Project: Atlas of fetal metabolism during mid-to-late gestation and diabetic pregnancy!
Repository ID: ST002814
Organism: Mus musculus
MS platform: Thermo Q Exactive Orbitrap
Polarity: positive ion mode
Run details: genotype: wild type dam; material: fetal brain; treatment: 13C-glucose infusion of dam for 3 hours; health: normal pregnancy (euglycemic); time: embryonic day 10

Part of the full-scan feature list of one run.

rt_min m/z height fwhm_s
12.81 447.3457 6.0e3 65
12.81 157.0858 5.9e3 197
12.81 179.9900 5.8e3 17
12.81 274.2734 5.8e3 67
12.81 151.0864 5.7e3 176
12.81 394.1883 4.3e3 42
12.81 221.0737 4.2e3 28
12.86 217.9499 2.8e4 200
12.86 257.1489 1.8e4 130
12.86 231.1160 1.4e4 476
12.86 280.9832 1.2e4 200
12.86 400.8865 9.0e3 70
12.86 118.0725 8.7e3 135
12.86 167.0468 7.1e3 200
12.86 183.1015 6.9e3 227
12.86 184.1332 6.8e3 204
12.86 193.0016 5.0e3 92
12.86 200.2009 4.7e3 169
12.92 212.1084 1.6e4 193
12.92 189.1061 1.2e4 21
12.92 189.2028 1.0e4 21
12.92 391.9598 9.7e3 87
12.92 189.1624 9.5e3 35
12.92 204.0071 9.5e3 140
12.92 262.9065 9.3e3 87
12.92 302.9161 7.8e3 69
12.92 189.1230 6.4e3 187
12.92 354.0227 6.1e3 92
12.92 205.1182 4.0e3 49
12.98 190.1316 1.7e4 31
12.98 144.1130 1.1e4 28
12.98 177.0545 5.8e3 197
12.98 341.9410 5.1e3 49
12.98 354.2840 5.0e3 66
12.98 288.2526 4.8e3 81
12.98 216.1594 4.5e3 102
12.98 306.1805 4.3e3 67
13.04 242.9989 2.5e4 193
13.04 275.0905 2.0e4 206
13.04 211.1166 1.0e4 24
13.04 189.1254 7.6e3 21
13.09 212.0541 1.7e4 42
13.09 186.9116 4.7e3 74
13.15 198.9431 1.1e4 161
13.15 144.1383 4.4e3 96
13.15 303.9572 4.0e3 31
13.21 205.0040 1.1e4 161
13.21 99.0557 4.9e3 180
13.21 135.0804 3.9e3 61
13.21 320.9685 3.7e3 39
13.27 286.2007 5.5e3 196
13.33 342.2013 8.9e3 131
13.33 225.0199 7.2e3 186
13.33 78.9563 4.3e3 25
13.33 258.9938 3.7e3 39
13.39 212.1295 5.4e4 25
13.39 212.0162 3.2e4 18
13.39 223.9541 2.2e4 217
13.39 212.0575 2.1e4 35
13.39 220.9248 1.9e4 214
13.39 300.8908 4.7e3 31
13.39 295.9722 4.2e3 28
13.45 212.1751 6.2e4 36
13.45 212.0638 3.2e4 21
13.45 104.0825 8.7e3 164
13.45 118.1203 8.4e3 190
13.45 142.1226 4.2e3 124
13.51 239.1486 4.7e3 25
13.51 192.1593 4.2e3 25
13.57 130.0975 4.7e3 36
13.57 206.1390 4.1e3 67
13.57 249.1958 3.6e3 28
13.63 322.9094 7.1e3 148
13.63 302.9656 4.3e3 53
13.63 277.9666 3.7e3 22
13.69 145.1083 1.1e4 36
13.75 141.0508 6.0e4 311
13.75 116.0021 5.2e3 152
13.75 156.9905 4.6e3 21
13.75 84.0449 3.9e3 25
13.75 328.9773 3.8e3 29
13.75 129.0910 3.7e3 25
13.80 212.1780 5.9e4 25
13.80 320.9274 8.3e3 36
13.80 230.1745 4.2e3 36
13.80 196.0392 3.8e3 28
13.80 104.0746 3.8e3 18
13.80 204.1594 3.5e3 43
13.86 257.9323 2.2e5 25
13.86 274.9587 7.3e4 25
13.86 262.8877 6.3e4 25
13.86 279.9142 3.2e4 28
13.86 284.8695 2.6e4 25
13.86 344.9277 7.6e3 14
13.86 325.8956 6.6e3 22
13.86 469.0197 6.1e3 18
13.86 360.9050 6.0e3 21
13.86 137.9802 5.8e3 179
13.86 306.8514 5.5e3 21
13.86 246.2426 4.4e3 82
13.86 303.9022 4.3e3 15
13.92 366.9098 7.0e3 21
13.92 220.1774 4.8e3 114
13.92 203.9699 3.8e3 53
13.92 175.1077 3.8e3 18
13.92 221.0737 3.8e3 25
13.92 421.3209 3.7e3 36
13.98 143.0483 8.9e3 227
14.10 337.8983 1.1e5 25
14.10 354.9248 8.8e4 25
14.10 359.8802 2.7e4 25
14.10 342.8538 2.6e4 25
14.10 364.8356 1.9e4 28
14.10 400.8952 1.6e4 25
14.10 170.1287 4.7e3 89
14.16 405.8497 7.3e3 21
14.16 386.8170 4.5e3 18
14.22 212.0153 4.2e4 35
14.22 312.9997 1.1e4 199
14.22 274.9308 5.0e3 103
14.22 447.3460 4.2e3 46
14.22 272.2578 3.8e3 35
14.22 277.9669 3.5e3 21
14.28 202.9177 4.2e3 68
14.34 212.0713 1.1e4 43
14.34 180.0616 1.1e4 193
14.34 212.1158 1.1e4 107
14.34 277.0944 8.4e3 169
14.39 212.1278 5.3e4 28
14.39 179.0274 9.6e3 207
14.39 267.9760 5.5e3 187
14.39 173.1363 3.9e3 22
14.46 240.9975 6.2e3 193
14.51 197.0085 1.5e4 206
14.51 223.9859 7.6e3 197
14.51 142.0517 7.0e3 241
14.51 313.9330 4.7e3 84
14.51 206.1388 4.7e3 102
14.57 212.0494 9.2e3 39
14.57 104.0594 7.4e3 159
14.57 171.0882 6.7e3 81
14.57 106.9718 4.3e3 100
14.57 196.0392 3.6e3 28
14.57 213.1839 3.5e3 18
14.64 212.1298 5.4e4 56
14.64 212.0634 4.8e4 22
14.64 434.8910 1.6e4 28
14.64 497.8870 8.2e3 21
14.64 331.9435 7.2e3 183
14.64 150.0265 4.4e3 39
14.64 187.9447 3.9e3 18
14.64 274.1756 3.9e3 35
14.64 198.9053 3.7e3 46
14.69 417.8643 7.3e3 25
14.69 195.9740 6.8e3 173
14.69 100.0247 5.9e3 193
14.69 221.0231 5.3e3 144
14.69 181.0308 3.6e3 28
14.75 226.1795 4.6e3 117
14.75 118.0906 4.0e3 18
14.75 155.9816 3.9e3 99
14.81 258.1191 1.9e4 46
14.81 291.0680 1.2e4 273
14.81 256.9829 6.9e3 102
14.81 112.0759 4.3e3 84
14.81 250.1797 4.2e3 29
14.81 226.1075 4.0e3 25
14.87 212.1770 5.9e4 35
14.87 257.1518 2.3e4 71
14.87 277.9570 8.6e3 123
14.87 118.1004 7.4e3 81
14.87 154.0861 4.1e3 84
14.93 212.1265 4.6e4 28
14.93 251.9776 1.6e4 123
14.93 253.9664 5.4e3 190
14.93 185.1536 4.3e3 99
14.99 212.0749 1.0e4 108
14.99 373.9442 9.2e3 120
14.99 419.9140 4.8e3 60
14.99 135.0804 4.2e3 98
15.05 239.9638 1.2e4 190
15.05 370.9812 1.0e4 141
15.05 432.8867 8.2e3 165
15.05 171.0536 5.1e3 42
15.05 311.9441 5.0e3 109
15.05 380.1905 3.8e3 28
15.05 205.1181 3.8e3 14
15.11 212.0602 5.5e4 67
15.11 212.1337 1.4e4 59
15.11 257.9669 6.6e3 134
15.11 355.9439 5.5e3 169
15.11 284.9875 5.3e3 169
15.11 198.0166 4.1e3 35
15.11 91.0545 3.8e3 28
15.16 233.9672 1.2e4 123
15.16 136.9461 6.1e3 176
15.16 260.9970 5.8e3 141
15.16 294.0246 5.5e3 91
15.16 143.0701 5.2e3 99
15.16 102.0132 5.1e3 137
15.16 199.9898 5.0e3 190
15.16 223.9797 4.7e3 87
15.16 352.9707 4.3e3 35
15.16 281.9700 3.8e3 42
15.16 331.0014 3.6e3 35
15.22 212.1053 3.6e4 69
15.22 274.9933 2.0e4 152
15.22 174.0008 1.2e4 134
15.22 157.0284 1.0e4 397
15.22 245.0194 5.5e3 123
15.22 156.9904 5.1e3 98
15.22 216.1593 4.2e3 49
15.22 112.0508 4.1e3 24
15.28 143.0395 1.1e5 169
15.28 163.0327 2.3e4 237
15.28 250.9937 2.2e4 144
15.28 346.9810 1.9e4 123
15.28 274.0564 1.6e4 207
15.28 247.9824 9.0e3 148
15.28 269.0038 8.6e3 105
15.28 437.9243 7.4e3 138
15.28 275.9775 5.7e3 106
15.28 158.1710 5.4e3 34
15.28 337.9402 5.3e3 63
15.28 453.9019 5.3e3 77
15.28 462.1450 5.1e3 81
15.28 179.9905 5.1e3 128
15.28 199.9798 4.9e3 95
15.28 142.1225 4.6e3 24
15.34 257.1520 2.3e4 56
15.34 351.9366 2.1e4 102
15.34 212.1173 1.2e4 83
15.34 212.1386 1.2e4 24
15.34 378.8997 1.2e4 106
15.34 96.9577 1.2e4 234
15.34 240.0477 6.8e3 152
15.34 325.9599 5.6e3 98
15.34 203.9933 5.1e3 123
15.34 437.8980 4.8e3 27
15.40 197.0167 5.1e4 151
15.40 284.1962 1.4e4 144
15.40 173.0168 1.3e4 126
15.40 216.0478 6.1e3 141
15.40 377.9251 5.3e3 176
15.40 132.0767 4.7e3 28
15.45 273.9595 3.4e4 112
15.45 198.0008 2.6e4 176
15.45 375.9366 1.4e4 130
15.45 274.9434 1.1e4 126
15.45 290.0341 1.0e4 166
15.45 403.9368 8.3e3 123
15.45 452.8799 7.1e3 91
15.45 259.9625 6.0e3 186
15.45 150.0266 4.4e3 14
15.51 193.0946 4.4e4 116
15.51 159.1622 1.1e4 62
15.51 212.1114 1.0e4 190
15.51 120.0237 8.6e3 133
15.51 158.1718 7.3e3 38
15.51 144.0428 5.5e3 126
15.57 162.0704 8.9e3 137
15.57 179.0103 5.3e3 155
15.57 180.1469 5.2e3 38
15.57 178.9028 5.2e3 105
15.57 476.8509 4.2e3 31
15.63 119.0397 6.1e4 154
15.63 122.0064 4.8e4 250
15.63 212.0149 4.2e4 27
15.63 137.9837 3.9e4 234
15.63 297.9598 2.5e4 210
15.63 195.9825 2.1e4 94
15.63 374.9026 1.6e4 95
15.63 418.8923 1.5e4 80
15.63 199.9957 1.2e4 126
15.63 212.1145 1.1e4 31
15.63 454.8687 7.1e3 159
15.63 158.1865 6.9e3 66
15.63 158.1582 6.8e3 48
15.63 141.1385 5.5e3 45
15.63 356.0051 5.2e3 48
15.63 251.0540 5.1e3 77
15.63 376.8908 4.5e3 63
15.63 447.3457 3.7e3 18
15.68 209.0687 3.0e4 105
15.68 219.9825 2.9e4 112
15.68 222.9205 2.0e4 59
15.68 202.0683 1.6e4 112
15.68 126.0526 1.6e4 52
15.68 239.9321 1.3e4 214
15.68 158.2170 1.2e4 38
15.68 300.9222 9.0e3 87
15.68 202.1551 7.9e3 59
15.68 196.9667 7.4e3 98
15.68 242.9067 6.3e3 173
15.68 304.9361 6.3e3 173
15.68 335.1568 6.0e3 101
15.68 164.1280 5.3e3 127
15.68 100.0396 5.1e3 87
15.68 156.0026 4.1e3 48
15.68 243.9651 4.0e3 21
15.74 282.2786 2.6e5 14
15.74 280.2628 5.0e4 14
15.74 299.3050 3.2e4 14
15.74 182.0235 2.3e4 172
15.74 215.9732 8.7e3 66
15.74 158.1436 8.3e3 38
15.74 261.9453 7.6e3 123
15.74 222.9459 5.6e3 38
15.80 142.9480 9.1e4 230
15.80 257.1522 1.5e4 14
15.80 142.0264 1.0e4 48
15.80 218.8952 1.0e4 38
15.80 202.9178 8.6e3 38
15.80 161.9986 7.5e3 76
15.80 219.9888 6.7e3 155
15.80 378.8736 6.2e3 24
15.80 340.0282 5.9e3 80
15.80 178.9685 4.8e3 59
15.80 140.9590 4.5e3 42
15.80 183.9745 4.0e3 77
15.86 296.9255 1.9e4 55
15.86 180.9039 8.8e3 214
15.86 177.9934 8.0e3 210
15.86 422.8634 7.7e3 52
15.86 78.9562 6.7e3 150
15.86 240.9182 4.6e3 21
15.86 153.0505 3.9e3 48
15.91 120.9724 6.2e4 98
15.91 250.0505 6.0e4 119
15.91 203.9555 3.4e4 80
15.91 218.9484 2.4e4 34
15.91 136.9497 1.9e4 66
15.91 340.9150 1.7e4 62
15.91 244.9021 1.4e4 28
15.91 406.8866 1.4e4 28
15.91 362.8968 1.3e4 28
15.91 238.8982 7.7e3 52
15.91 198.9616 7.5e3 48
15.91 384.9046 6.8e3 42
15.91 168.0436 6.3e3 187
15.91 146.9255 6.3e3 21
15.97 186.9438 1.4e5 31
15.97 226.9361 9.3e4 21
15.97 202.9214 9.1e4 31
15.97 164.9299 8.8e4 34
15.97 212.1752 4.9e4 34
15.97 116.0820 3.9e4 45
15.97 186.9117 3.7e4 21
15.97 188.9414 1.8e4 31
15.97 204.9223 1.7e4 24
15.97 310.9118 1.2e4 17
15.97 340.0404 1.1e4 38
15.97 328.9094 9.5e3 17
15.97 328.8839 9.3e3 17
15.97 264.9332 9.3e3 17
15.97 159.9955 9.2e3 31
15.97 262.9377 9.1e3 28
15.97 306.9278 8.7e3 28
15.97 248.9117 8.5e3 24
15.97 284.9268 7.2e3 24
15.97 280.9109 6.0e3 14
15.97 252.0484 5.9e3 84
15.97 190.1437 4.4e3 158
16.03 358.8791 4.9e4 14
16.03 166.0460 4.1e4 248
16.03 226.9040 3.8e4 17
16.03 398.8717 3.5e4 14
16.03 464.8435 3.0e4 17
16.03 266.8964 2.5e4 14
16.03 414.8488 1.4e4 20
16.03 270.8935 1.1e4 13
16.03 145.0187 9.8e3 90
16.03 163.0292 7.7e3 104
16.03 140.9970 6.2e3 126
16.03 117.0912 4.7e3 52
16.08 171.0884 4.3e3 24
16.08 196.1176 4.3e3 126
16.20 105.0424 5.6e4 10
16.20 142.0054 2.6e4 41
16.25 228.9506 3.4e4 37
16.31 140.9713 6.8e4 102
16.31 70.3156 4.4e4 10
16.37 268.8932 6.4e4 41
16.37 162.9287 6.2e4 44
16.42 854.2940 8.5e4 25
16.42 484.8944 7.2e4 41
16.42 145.9800 5.9e4 38
16.42 226.9039 3.7e4 17
16.47 212.0324 1.8e5 28
16.47 104.0085 1.7e5 28
16.47 186.9563 1.5e5 28
16.47 234.9277 1.3e5 23
16.47 833.7818 7.9e4 25
16.47 234.9332 6.9e4 19
16.47 358.8803 6.9e4 35
16.47 687.8036 6.7e4 31
16.47 980.2694 5.0e4 16
16.47 166.9745 3.7e4 29
16.53 528.8554 2.6e5 22
16.53 234.8779 2.4e5 22
